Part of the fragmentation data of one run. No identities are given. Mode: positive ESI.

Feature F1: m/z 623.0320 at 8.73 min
masses = [623.031,540.005,477.989,558.015,620.704,393.969,475.993,455.987,415.972,413.975,541.007,331.952,351.959,457.982,478.986,353.955,289.943,291.935,333.948]
heights = [100,97,36,34,34,21,21,20,13,13,11,11,8,6,5,5,4,4,4]

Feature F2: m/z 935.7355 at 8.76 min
masses = [807.610,808.615,809.615,207.101,527.368,935.727,655.456,602.521,161.137,164.011,284.001,335.210,526.335,440.247,655.497,575.516,624.497,737.571,261.226,525.346,810.616]
heights = [100,53,16,13,13,11,9,9,7,6,6,5,5,5,5,4,4,4,4,4,4]

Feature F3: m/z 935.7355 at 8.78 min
masses = [807.608,808.616,809.620,935.733,527.372,525.355,207.101,135.121,653.474,586.380,601.496,263.238]
heights = [100,48,16,11,9,7,7,6,5,4,4,4]

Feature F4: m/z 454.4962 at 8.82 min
masses = [300.325,452.519,301.331,282.317,187.047,283.320,284.331]
heights = [100,51,20,14,5,5,5]

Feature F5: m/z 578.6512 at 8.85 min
masses = [578.655,576.644,324.359,97.108,300.326,239.238,562.623,296.302,270.318,268.308,352.392,326.378,111.014,225.049,168.060,296.333,269.302,153.145,328.354,576.421,96.095,295.298,271.282,121.105,285.298,576.562,340.391,133.103,575.412,130.081,355.363,298.347,415.031,126.057,239.089,356.383]
heights = [100,21,10,9,7,6,6,6,6,5,5,4,4,4,4,4,4,3,3,3,3,3,3,3,3,3,3,3,3,3,3,2,2,2,2,2]

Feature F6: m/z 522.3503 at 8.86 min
masses = [520.582,270.314,296.334,268.296,328.354,282.317,366.170,190.889,519.558,269.305,271.320,169.159,506.557,311.118,109.106,240.268,239.233,297.164,365.173,267.270,299.060,117.070,310.271,241.092,284.322,190.919,409.423,349.161,395.246,240.243,300.052,358.347,270.230]
heights = [100,62,61,47,22,17,14,13,13,12,12,11,10,9,9,9,8,8,8,8,8,8,8,8,8,8,7,7,7,7,7,7,7]

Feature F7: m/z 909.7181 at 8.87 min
masses = [781.595,305.980,782.599,525.360,909.716,783.602,501.357,575.500,821.629,207.096,259.209,306.982,283.021,601.520,137.132,891.677,613.490,597.476,907.688,151.114,276.206,335.215,398.239,605.552,695.520,95.088,549.994,263.234,261.225,503.349,247.172,891.735,576.504,575.444,95.053,440.246]
heights = [100,68,67,16,15,13,12,7,7,7,7,6,6,6,6,6,6,6,6,6,5,5,5,5,5,5,5,5,5,5,4,4,4,4,4,4]

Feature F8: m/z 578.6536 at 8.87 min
masses = [578.653,576.644,270.317,267.265,326.378,352.398,109.105,101.076,324.363,300.325,225.033,296.316,359.030,96.090,111.129,360.033,562.614,239.234,284.331,265.252,363.182,167.060,300.062,576.430,239.093,286.004,297.340,137.140,271.310,327.383,97.105,173.056,264.128,340.402,312.322,332.328]
heights = [100,18,15,9,8,6,5,4,4,4,4,4,3,3,3,3,3,3,3,3,3,3,3,3,3,3,3,3,3,3,2,2,2,2,2,2]

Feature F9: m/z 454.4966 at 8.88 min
masses = [300.325,452.517,301.328,282.314,187.032,174.183]
heights = [100,41,19,6,4,4]

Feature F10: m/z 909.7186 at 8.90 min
masses = [781.599,305.983,782.598,783.595,259.206,306.978,525.344,184.074,163.150,207.103,433.220,738.478,467.327,277.211,577.516,227.125,597.487,559.399,526.363,780.599,598.399,640.475,508.588,283.014,711.531,821.628,551.503,670.461,147.120,393.300,573.482,712.582,626.458,303.981,822.621,105.075]
heights = [100,57,48,15,12,11,9,9,9,8,7,7,7,7,7,6,6,6,6,6,5,5,5,5,5,5,5,5,5,5,5,5,5,4,4,4]

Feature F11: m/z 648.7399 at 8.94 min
masses = [648.732,646.722,341.391,161.105,340.386,184.057,338.366,632.665,194.083,385.181,273.183,185.131,564.684,153.053,225.081,451.007,586.490,592.703,349.175,178.127,255.286,322.296,181.092,189.122,272.125,607.668]
heights = [100,15,6,6,6,5,5,5,4,4,4,4,4,4,4,4,4,3,3,3,3,3,3,3,3,3]

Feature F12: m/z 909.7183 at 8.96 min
masses = [781.594,305.979,782.594,909.716,501.354,783.601,525.364,207.105,282.180,306.984,184.080,247.158,575.511,248.245,164.012,133.112,473.289,601.488,892.722,111.091,119.088,615.492,333.034,161.134,162.972,645.164,492.408,489.378,741.597,907.521,102.097,373.266,307.987,354.241,120.970,893.719]
heights = [100,45,39,29,18,14,14,12,12,11,10,9,9,8,8,7,7,7,7,7,7,6,6,6,6,6,6,5,5,5,5,5,5,5,5,5]

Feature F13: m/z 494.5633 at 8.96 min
masses = [494.565,300.327,270.320,408.783,340.391,284.332,492.565,336.801,109.103,342.342,283.266,308.326,165.125,207.099,181.088,179.092,326.797,437.205,408.466,492.493]
heights = [100,17,5,5,4,4,3,3,3,3,3,3,3,3,3,3,3,2,2,2]

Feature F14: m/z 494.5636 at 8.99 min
masses = [494.569,300.329,492.551,109.106,298.311,318.800,492.298,180.146,338.378,367.093,241.108,203.944,223.094,362.797,296.323,135.061,465.509,110.101,254.885,298.350,205.098,240.265,405.258,462.397]
heights = [100,12,9,5,5,5,4,4,3,3,3,3,3,3,3,3,3,3,3,3,3,3,3,3]

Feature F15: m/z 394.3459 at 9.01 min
masses = [394.345,134.102,323.257,324.267,322.250,321.117,167.979,170.098,170.041,268.982,135.105,185.144,133.093,225.046]
heights = [100,19,7,3,2,2,2,2,2,2,1,1,1,1]

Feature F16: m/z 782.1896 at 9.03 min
masses = [782.191,184.076,357.067,355.068,356.070,299.062,301.060,358.065,361.025,359.029,223.064,300.063,360.027,167.058,225.059,285.010,373.094,359.068,431.088,372.100,362.026,286.011,287.008,371.100,224.065,302.062,208.000,374.096,375.081,429.086,303.019,432.083,430.085,297.084,363.022,433.083]
heights = [100,28,19,13,12,11,11,9,8,8,7,7,7,6,5,5,5,5,4,4,4,4,4,3,3,3,2,2,2,2,2,2,2,2,2,2]

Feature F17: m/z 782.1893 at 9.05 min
masses = [184.075,782.191,357.068,299.060,207.998,301.061,356.070,361.027,355.071,223.067,358.070,302.063,225.065,300.061,359.031,224.068]
heights = [100,64,14,14,11,11,11,9,9,8,7,6,6,5,5,4]

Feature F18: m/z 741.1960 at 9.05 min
masses = [299.061,359.027,167.057,738.622,239.095,739.633,474.381,236.150,225.042,344.979,149.045,360.031,737.615,603.536,300.063,415.032,281.053,475.380,301.060,500.399,168.057,355.072,361.018,241.091,285.011,226.043,429.092,416.040,341.019,601.525,418.999,362.028,356.070,476.384,343.003,286.006]
heights = [100,69,57,56,43,38,37,29,25,23,17,17,16,16,16,16,13,13,12,12,12,11,9,8,8,8,8,7,7,6,6,6,6,6,5,5]

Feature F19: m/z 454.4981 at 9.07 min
masses = [300.324,452.514,301.329,282.317]
heights = [100,19,18,5]

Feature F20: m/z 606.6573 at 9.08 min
masses = [606.655,352.393,267.266,296.331,604.628,604.686,323.329,324.330,590.672,282.311,300.322,284.330,297.331,590.644,268.274,340.392,354.361,326.385,353.394,229.138,149.127,298.303,155.146,173.042,95.092,591.612,137.133,298.242,507.405,141.098,323.088,509.403,434.316,591.649,112.083,183.175]
heights = [100,12,11,9,5,5,4,3,3,3,2,2,2,2,2,2,2,2,2,2,2,2,1,1,1,1,1,1,1,1,1,1,1,1,1,1]

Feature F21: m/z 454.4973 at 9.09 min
masses = [300.325,301.329,452.514,282.315]
heights = [100,24,22,6]

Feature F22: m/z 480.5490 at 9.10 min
masses = [480.547,328.358,226.216,282.277,256.300,356.392,284.323,198.188,329.359,310.343,310.308,228.270,272.289,225.232,284.348,227.222,171.016,312.361,200.196,283.280,226.263,287.137,254.291,254.253,296.337,200.237,338.381,283.247,255.250,199.036,295.167]
heights = [100,14,11,9,4,4,3,3,2,2,2,2,2,2,2,1,1,1,1,1,1,1,1,1,1,1,1,1,1,1,1]

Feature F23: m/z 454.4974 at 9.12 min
masses = [300.325,301.329,452.517,282.318]
heights = [100,20,16,7]

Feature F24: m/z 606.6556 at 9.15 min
masses = [606.655,296.329,323.331,352.390,590.662,267.272,604.661,433.310,284.331,353.399,434.309,326.376,109.105,591.683,354.374,591.651,590.627,338.376,338.349,270.315,313.273,507.400,213.163,592.656,368.104,285.319,166.166,193.196,589.493,293.114,310.317,352.209,135.114,241.185,261.259,324.021]
heights = [100,13,9,8,6,6,5,3,3,3,3,3,3,2,2,2,2,2,2,2,2,2,2,2,2,2,1,1,1,1,1,1,1,1,1,1]

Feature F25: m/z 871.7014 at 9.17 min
masses = [783.608,853.683,871.699,784.630,461.357,335.218,854.691,449.288,575.493,785.606,317.209,537.487,447.347,253.069,247.133,559.465,181.048,240.060,435.269,731.568,586.385,280.231,391.290,742.606,277.215,741.605,261.220,577.522,687.540,616.488,786.624,95.093,560.455,305.247,437.277,244.207]
heights = [100,40,32,31,20,19,17,15,15,15,15,13,12,11,11,11,11,9,9,9,8,8,8,8,7,7,7,7,6,6,6,6,6,6,6,6]

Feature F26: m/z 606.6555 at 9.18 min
masses = [606.655,352.392,296.334,323.328,326.371,284.335,590.655,604.680,267.266,324.331,324.356,604.636,300.325,353.394,298.314,177.133,297.332,282.273,268.271,523.610,135.118,136.085,285.340,323.296,308.288,433.306,357.391,299.313,171.100,123.120,137.123,175.132,97.103,158.073,282.302,319.207]
heights = [100,14,8,6,6,5,5,4,4,4,4,4,4,3,3,2,2,2,2,2,2,2,2,2,2,2,2,2,1,1,1,1,1,1,1,1]

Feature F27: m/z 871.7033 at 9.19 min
masses = [783.613,784.610,871.701,853.695,559.469,854.690,335.218,631.491,377.255,461.354,537.492,449.281,731.568,560.471,538.500,629.489,436.279,364.251,462.369,475.325,447.343,869.725,575.422,336.224,575.483,613.481,541.374,133.099,391.290,317.211,618.486,855.726,855.692,450.300,243.214,247.126]
heights = [100,59,39,39,35,32,30,16,15,14,13,13,13,13,12,11,10,9,9,9,9,9,9,8,8,8,8,8,8,8,8,8,7,7,7,7]

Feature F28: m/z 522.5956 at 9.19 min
masses = [522.594,520.584,296.325,268.297,270.320,252.268,300.322,328.354,138.140,356.379,368.392,337.106,282.278,269.303,503.080,155.059,244.260,382.437,97.072,282.313,99.082,227.260,96.060,209.113,227.055,300.065,254.283,301.322,462.314,97.109,284.306]
heights = [100,12,10,7,5,3,3,2,2,2,2,2,2,2,2,2,2,2,2,2,2,2,2,1,1,1,1,1,1,1,1]

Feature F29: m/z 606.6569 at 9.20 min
masses = [606.655,296.329,267.268,590.662,352.390,300.334,323.326,297.333,356.384,324.338,284.335,604.657,298.311,354.365,604.615,270.310,591.654,282.310,340.393,433.301,604.520,341.388,277.214,310.349,467.361,603.549,232.121,268.301,196.209,229.151,338.337,113.065,299.314,445.757,163.080,165.155]
heights = [100,12,9,6,6,4,4,3,3,3,3,3,2,2,2,2,2,2,2,2,1,1,1,1,1,1,1,1,1,1,1,1,1,1,1,1]

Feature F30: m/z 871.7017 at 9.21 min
masses = [783.607,871.703,784.620,853.690,335.221,854.685,785.629,363.249,447.340,95.091,559.478,461.357,575.417,753.609,615.466,317.203,631.490,175.150,489.349,240.062,732.582,181.048,755.594,741.614,275.193,731.571,253.069,201.165,462.364,853.631,527.377,135.121,597.443,629.476,613.484,259.208]
heights = [100,48,43,34,28,28,23,17,16,16,14,14,13,11,11,10,10,10,10,9,9,8,8,8,8,8,8,8,7,7,7,7,7,7,7,7]

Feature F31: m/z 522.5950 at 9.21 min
masses = [522.595,268.301,296.329,270.319,520.572,300.319,212.245,328.355,506.569,507.585,282.312,297.335,203.151,520.530,352.401,184.206,261.065,356.385,271.315,519.561,180.137,284.331,312.375,109.108,121.102,190.905,269.307,125.095,422.355,266.240,127.082,229.124,284.293]
heights = [100,11,8,7,5,3,3,3,3,2,2,2,2,2,2,2,2,2,1,1,1,1,1,1,1,1,1,1,1,1,1,1,1]

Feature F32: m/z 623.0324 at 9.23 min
masses = [623.031,540.006,620.707,477.988,558.018,455.987,393.969,475.994,415.974,413.977,541.008,331.954,351.960,289.943,353.953,457.984,287.949,290.927,311.948,245.940,329.959,247.934,478.980,559.020,373.963]
heights = [100,87,63,37,29,20,20,20,15,13,11,11,9,7,7,7,6,5,5,4,4,4,4,4,3]

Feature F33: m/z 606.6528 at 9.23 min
masses = [606.657,296.332,267.264,352.394,323.328,590.652,604.655,284.328,353.401,340.395,265.252,298.308,300.329,297.332,325.343,282.300,324.336,507.403,241.226,285.332,408.425,590.586,95.089,350.374,591.662,119.079,338.367,111.123,326.361,181.082,367.401,242.278,266.176,270.312,285.132,109.108]
heights = [100,15,9,8,5,4,4,3,3,3,2,2,2,2,2,2,2,2,1,1,1,1,1,1,1,1,1,1,1,1,1,1,1,1,1,1]

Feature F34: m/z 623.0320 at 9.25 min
masses = [623.031,540.005,620.705,558.018,477.988,393.970,475.992,455.987,331.952,415.974,413.974,541.007,351.959,457.982,373.964,291.938,289.944,478.987]
heights = [100,96,50,32,31,22,18,18,13,12,12,11,7,7,5,5,5,4]

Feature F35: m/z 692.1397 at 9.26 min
masses = [692.140,301.065,302.057,299.064,357.062,225.060,223.067,355.066,597.492,356.067,224.070,300.073,358.067,303.053,575.509,372.105,226.031,227.041,228.043,109.106,304.069,362.029,649.418,431.083,226.065,171.113,359.029,361.030,285.009,658.654,173.150,123.123,287.009,161.137,282.051,292.271]
heights = [100,13,9,8,8,7,7,7,7,6,6,5,5,4,4,4,4,3,3,3,3,3,3,3,3,3,3,3,2,2,2,2,2,2,2,2]

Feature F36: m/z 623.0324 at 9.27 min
masses = [540.006,623.033,620.706,477.989,558.015,393.970,475.992,455.985,413.977,415.972,331.953,541.005,351.960,457.983,353.954,290.925,289.940,269.935,329.958,478.990,371.967,333.949,291.938]
heights = [100,94,63,45,31,21,20,19,17,16,15,11,9,8,7,6,5,5,5,5,5,5,5]

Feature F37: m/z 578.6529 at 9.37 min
masses = [578.654,576.644,300.322,295.299,324.365,562.634,239.239,312.330,326.379,135.124,282.313,267.265,268.300,284.328,256.305,323.327,111.121,284.284,352.391,296.330,301.326,294.325,563.620,326.332,310.307,353.396,328.350,235.086,398.442,181.086,269.302,97.107,239.183,241.222,254.290,206.121]
heights = [100,20,13,9,8,6,6,6,6,5,5,5,5,5,4,4,4,4,4,4,4,3,3,3,3,3,3,3,3,2,2,2,2,2,2,2]

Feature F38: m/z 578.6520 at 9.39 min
masses = [578.647,576.642,300.328,326.371,324.361,239.241,323.327,281.292,338.373,254.288,295.309,270.327,352.393,284.333,267.278,324.285,282.313,296.328,562.642,299.303,310.346,95.094,268.290,311.312,310.314,197.085,298.361,110.109,340.400,205.050,97.106,282.282,342.334,126.094,445.282,298.305]
heights = [100,15,15,15,12,9,8,6,6,6,6,5,5,5,5,5,5,4,4,4,4,4,4,4,4,4,4,4,3,3,3,3,3,3,3,3]

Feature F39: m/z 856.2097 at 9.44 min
masses = [856.208,357.067,355.071,356.071,299.062,223.063,359.027,361.027,301.063,373.097,358.073,360.029,283.018,300.061,429.079,285.013,239.095,371.102,431.080,167.058,225.050,375.085,224.063,362.029,343.015,226.049,433.079,302.060,372.099,432.091,374.092,445.123,342.023,841.610,241.096,418.997]
heights = [100,35,28,21,20,17,17,16,14,13,13,12,10,10,9,8,8,8,8,7,7,6,6,5,5,5,4,4,4,4,3,3,3,3,3,3]

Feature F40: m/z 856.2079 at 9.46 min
masses = [856.204,357.068,355.072,299.059,361.024,373.097,356.068,300.059,359.029,358.069,360.055,239.094,225.065,303.025,301.058,431.077,283.018,167.062,285.014,288.005,375.073,287.007,374.087,226.067,371.111,430.100,227.051,283.049,319.258,362.028,360.023,564.525,223.065,577.524,228.036,541.462]
heights = [100,50,41,32,31,28,26,25,23,22,15,14,14,14,14,13,13,13,13,11,11,11,10,10,10,9,9,9,9,9,8,8,7,7,7,7]

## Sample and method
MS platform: maXis
Sample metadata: run type: blank
Data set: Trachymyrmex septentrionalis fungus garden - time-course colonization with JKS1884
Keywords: Fungal garden, Ants, Trachymyrmex septentrionalis, Fungus-growing ants, Trichoderma sp.
